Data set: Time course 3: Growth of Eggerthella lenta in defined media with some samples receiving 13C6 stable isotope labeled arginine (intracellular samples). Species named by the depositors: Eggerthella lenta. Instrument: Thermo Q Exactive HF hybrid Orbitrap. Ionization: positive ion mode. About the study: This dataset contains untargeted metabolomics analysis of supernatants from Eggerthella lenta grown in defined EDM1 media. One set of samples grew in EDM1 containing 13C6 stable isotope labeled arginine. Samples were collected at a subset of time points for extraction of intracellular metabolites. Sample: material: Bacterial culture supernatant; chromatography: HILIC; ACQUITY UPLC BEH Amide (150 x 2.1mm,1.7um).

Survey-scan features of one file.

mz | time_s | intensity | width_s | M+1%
214.1088 | 680 | 3.6e5 | 7 | -
200.0747 | 680 | 4.2e4 | 7 | -
78.0422 | 681 | 6.5e4 | 4 | -
198.1769 | 682 | 2.4e5 | 15 | -
198.1813 | 682 | 1.6e5 | 4 | -
214.0604 | 682 | 1.2e5 | 20 | -
218.1534 | 682 | 4.7e4 | 27 | -
214.0705 | 682 | 3.8e5 | 3 | -
90.0551 | 683 | 6.1e5 | 13 | -
70.0652 | 683 | 3.2e5 | 9 | -
106.0499 | 683 | 6.1e4 | 14 | -
119.0856 | 684 | 7.3e4 | 3 | -
214.1351 | 684 | 5.0e4 | 8 | -
95.0492 | 684 | 6.6e5 | 12 | -
61.0399 | 684 | 4.9e5 | 8 | -
200.0741 | 685 | 7.2e4 | 20 | -
214.0295 | 686 | 3.1e5 | 7 | -
158.0242 | 686 | 2.0e5 | 9 | -
214.0534 | 686 | 9.8e4 | 10 | -
214.1293 | 686 | 8.1e4 | 13 | -
74.0601 | 687 | 3.7e5 | 16 | -
88.0758 | 687 | 2.8e5 | 18 | -
196.1788 | 687 | 1.8e5 | 12 | -
214.0569 | 687 | 9.0e4 | 7 | -
119.0856 | 687 | 6.4e4 | 4 | -
213.9757 | 687 | 6.2e4 | 6 | -
198.1940 | 687 | 4.2e4 | 7 | -
196.1794 | 687 | 1.8e5 | 29 | -
215.1043 | 687 | 1.5e5 | 20 | -
103.9556 | 687 | 8.4e4 | 29 | -
158.0345 | 687 | 6.9e4 | 16 | -
118.0884 | 687 | 6.9e4 | 17 | -
198.1961 | 687 | 6.3e4 | 7 | -
132.1079 | 687 | 5.3e4 | 10 | -
195.1233 | 687 | 4.9e4 | 11 | -
118.0688 | 688 | 4.8e4 | 49 | -
214.1090 | 689 | 5.3e5 | 5 | -
214.0670 | 689 | 2.8e5 | 7 | -
198.1768 | 689 | 2.1e5 | 4 | -
196.1873 | 689 | 6.8e4 | 7 | -
214.3107 | 689 | 5.9e4 | 18 | -
60.0446 | 691 | 5.5e5 | 11 | -
100.1122 | 691 | 1.6e5 | 77 | -
95.0492 | 692 | 7.1e5 | 8 | -
90.0551 | 692 | 6.4e5 | 5 | -
114.0915 | 692 | 4.8e5 | 85 | -
74.0601 | 692 | 4.3e5 | 5 | -
70.0652 | 692 | 3.1e5 | 10 | -
105.0448 | 692 | 2.3e5 | 34 | -
84.0809 | 692 | 2.0e5 | 9 | -
196.1834 | 692 | 7.1e4 | 7 | -
159.0265 | 692 | 6.2e4 | 8 | -
252.0453 | 692 | 5.0e4 | 15 | -
101.0791 | 693 | 1.7e5 | 126 | -
214.0705 | 693 | 4.6e5 | 7 | -
214.1122 | 693 | 2.8e5 | 10 | -
132.1079 | 693 | 5.5e4 | 11 | -
86.0601 | 694 | 5.1e5 | 8 | -
113.9638 | 694 | 2.5e5 | 68 | -
214.0468 | 694 | 1.0e5 | 11 | -
216.0740 | 694 | 7.4e4 | 10 | -
214.1363 | 694 | 6.0e4 | 8 | -
218.0844 | 694 | 4.2e4 | 4 | -
206.0668 | 694 | 4.2e4 | 17 | -
214.9725 | 694 | 1.8e5 | 7 | -
214.1395 | 694 | 7.1e4 | 5 | -
158.0194 | 694 | 6.6e4 | 35 | -
119.0856 | 695 | 7.2e4 | 7 | -
60.0446 | 697 | 4.3e5 | 5 | -
90.0551 | 698 | 6.0e5 | 5 | -
74.0601 | 698 | 4.2e5 | 11 | 6
84.0445 | 698 | 1.8e5 | 41 | -
119.0856 | 698 | 7.7e4 | 12 | -
198.1949 | 698 | 6.5e4 | 10 | -
101.0710 | 698 | 4.2e4 | 8 | -
214.0672 | 698 | 3.3e5 | 7 | -
70.0653 | 698 | 2.8e5 | 5 | -
105.0700 | 699 | 2.1e5 | 17 | -
84.0809 | 699 | 2.0e5 | 4 | -
86.0601 | 700 | 5.1e5 | 9 | -
214.0290 | 700 | 2.6e5 | 3 | -
199.9876 | 700 | 4.5e4 | 11 | -
60.0446 | 700 | 4.8e5 | 3 | -
214.2053 | 700 | 5.4e4 | 16 | -
562.8457 | 700 | 4.7e4 | 16 | -
214.9774 | 701 | 1.1e5 | 9 | -
118.0884 | 701 | 5.5e4 | 3 | -
106.0685 | 702 | 4.2e4 | 3 | -
215.1052 | 702 | 1.5e5 | 13 | -
158.0349 | 703 | 6.9e4 | 27 | -
95.0492 | 704 | 6.6e5 | 9 | -
140.9964 | 704 | 8.0e4 | 8 | -
196.1560 | 704 | 7.6e4 | 12 | -
215.0776 | 704 | 5.7e4 | 5 | -
214.1361 | 704 | 5.6e4 | 12 | -
200.0744 | 704 | 4.8e4 | 5 | -
214.1088 | 704 | 4.5e5 | 12 | -
214.0671 | 704 | 3.0e5 | 11 | -
101.0791 | 704 | 1.6e5 | 7 | -
213.2078 | 704 | 1.0e5 | 19 | -
198.1769 | 705 | 2.7e5 | 12 | -
84.0809 | 705 | 2.3e5 | 19 | -
106.0497 | 705 | 4.3e4 | 3 | -
214.0702 | 706 | 4.5e5 | 6 | 9
196.1522 | 706 | 7.1e4 | 18 | -
106.0497 | 706 | 5.1e4 | 4 | -
118.0885 | 707 | 6.1e4 | 7 | -
228.2321 | 707 | 4.6e4 | 14 | -
90.0551 | 708 | 6.1e5 | 6 | -
214.1453 | 708 | 4.1e5 | 4 | -
74.0601 | 708 | 3.6e5 | 5 | -
88.0758 | 708 | 2.9e5 | 12 | -
159.0266 | 709 | 5.5e4 | 18 | -
119.0856 | 709 | 6.0e4 | 6 | -
61.0399 | 710 | 5.5e5 | 6 | -
215.1049 | 710 | 1.3e5 | 3 | -
215.0376 | 710 | 4.3e4 | 5 | -
95.0492 | 711 | 6.5e5 | 3 | -
105.0448 | 711 | 2.4e5 | 24 | -
198.1959 | 712 | 7.4e4 | 3 | -
196.1178 | 712 | 6.0e4 | 8 | -
227.2197 | 712 | 4.5e4 | 3 | -
214.0247 | 712 | 4.4e4 | 5 | -
90.0551 | 713 | 6.2e5 | 7 | -
214.0350 | 713 | 3.4e5 | 8 | -
214.2036 | 713 | 6.5e4 | 11 | -
95.0492 | 713 | 7.0e5 | 3 | -
74.0601 | 713 | 3.2e5 | 5 | -
88.1121 | 713 | 9.9e4 | 42 | -
132.1046 | 713 | 7.5e4 | 7 | -
78.0422 | 713 | 7.1e4 | 3 | -
197.1677 | 714 | 9.4e4 | 19 | -
216.0737 | 714 | 8.8e4 | 17 | -
198.1958 | 714 | 6.2e4 | 4 | -
60.0446 | 715 | 5.5e5 | 16 | -
214.1121 | 715 | 2.5e5 | 8 | -
215.1041 | 715 | 1.6e5 | 5 | -
118.0896 | 715 | 4.6e4 | 5 | -
214.0569 | 716 | 1.1e5 | 3 | -
78.0422 | 716 | 6.2e4 | 5 | -
195.1226 | 718 | 5.6e4 | 14 | -
218.1534 | 718 | 5.0e4 | 14 | -
106.0499 | 718 | 4.8e4 | 11 | -
214.1480 | 719 | 4.2e5 | 13 | -
214.0290 | 719 | 2.5e5 | 11 | -
214.1500 | 721 | 2.8e5 | 4 | -
90.0550 | 721 | 5.6e5 | 4 | -
